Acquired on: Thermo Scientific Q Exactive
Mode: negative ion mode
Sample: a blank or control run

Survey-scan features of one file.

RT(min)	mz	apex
14.45	116.973	3.9e4
14.45	127.015	3.6e4
14.45	89.051	3.3e4
14.45	105.019	3.3e4
14.45	164.042	2.3e4
14.45	76.012	2.3e4
14.45	186.113	2.1e4
14.45	88.997	1.9e4
14.45	165.997	1.8e4
14.45	104.043	1.8e4
14.47	120.987	4.5e4
14.50	122.033	1.6e5
14.51	121.039	3.7e4
14.51	98.974	2.6e4
14.54	156.998	8.1e4
14.54	217.108	1.9e4
14.55	118.993	5.3e4
14.56	122.033	1.6e5
14.56	141.030	2.2e4
14.56	172.098	2.0e4
14.57	136.863	2.2e4
14.57	137.028	1.8e4
14.59	162.960	7.4e4
14.60	156.998	7.8e4
14.60	136.863	1.9e4
14.61	270.942	2.5e4
14.61	217.108	2.0e4
14.62	141.071	1.7e5
14.67	140.964	1.7e5
14.67	118.994	5.0e4
14.67	96.939	4.2e4
14.67	83.050	1.9e4
14.68	141.070	1.2e5
14.68	101.981	2.1e4
14.69	140.963	1.5e5
14.71	119.077	8.5e4
14.71	121.039	6.3e4
14.71	269.212	5.7e4
14.71	124.040	5.1e4
14.71	115.004	4.7e4
